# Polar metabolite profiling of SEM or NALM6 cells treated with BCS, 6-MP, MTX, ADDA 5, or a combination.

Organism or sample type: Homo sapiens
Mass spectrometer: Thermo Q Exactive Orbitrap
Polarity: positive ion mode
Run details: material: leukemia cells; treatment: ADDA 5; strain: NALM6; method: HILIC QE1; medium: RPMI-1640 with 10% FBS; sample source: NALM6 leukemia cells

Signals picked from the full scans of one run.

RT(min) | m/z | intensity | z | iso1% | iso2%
16.20 | 237.107 | 5.0e4 | - | - | -
16.20 | 166.086 | 4.1e4 | - | - | -
16.20 | 347.015 | 3.6e4 | - | - | -
16.20 | 157.080 | 3.1e4 | - | - | -
16.20 | 180.174 | 2.8e4 | - | - | -
16.23 | 273.032 | 3.5e4 | - | - | -
16.23 | 363.010 | 3.5e4 | - | - | -
16.23 | 185.055 | 3.3e4 | - | - | -
16.23 | 145.108 | 3.3e4 | - | - | -
16.23 | 473.263 | 3.1e4 | - | - | -
16.23 | 174.087 | 3.0e4 | - | - | -
16.25 | 537.190 | 3.3e4 | - | - | -
16.25 | 181.090 | 2.9e4 | - | - | -
16.28 | 548.228 | 3.2e4 | - | - | -
16.28 | 468.240 | 3.1e4 | - | - | -
16.31 | 216.086 | 7.1e4 | - | - | -
16.31 | 710.219 | 5.4e4 | - | - | -
16.31 | 451.010 | 4.4e4 | - | - | -
16.31 | 118.090 | 4.0e4 | - | - | -
16.31 | 219.097 | 3.7e4 | - | - | -
16.31 | 115.086 | 3.1e4 | - | - | -
16.31 | 372.237 | 2.8e4 | - | - | -
16.34 | 159.099 | 3.0e4 | - | - | -
16.34 | 314.195 | 2.9e4 | - | - | -
16.36 | 261.067 | 3.2e4 | - | - | -
16.36 | 127.086 | 2.8e4 | - | - | -
16.39 | 250.177 | 3.8e4 | - | - | -
16.39 | 193.122 | 3.6e4 | - | - | -
16.39 | 198.017 | 3.5e4 | - | - | -
16.39 | 161.164 | 3.0e4 | - | - | -
16.39 | 100.039 | 2.8e4 | - | - | -
16.42 | 119.081 | 5.6e4 | - | - | -
16.42 | 158.081 | 3.2e4 | - | - | -
16.42 | 182.009 | 3.2e4 | - | - | -
16.45 | 112.050 | 3.8e4 | - | - | -
16.45 | 158.137 | 3.3e4 | - | - | -
16.45 | 130.097 | 2.7e4 | - | - | -
16.47 | 274.944 | 3.1e4 | - | - | -
16.47 | 157.028 | 2.8e4 | - | - | -
16.50 | 364.023 | 3.8e4 | - | - | -
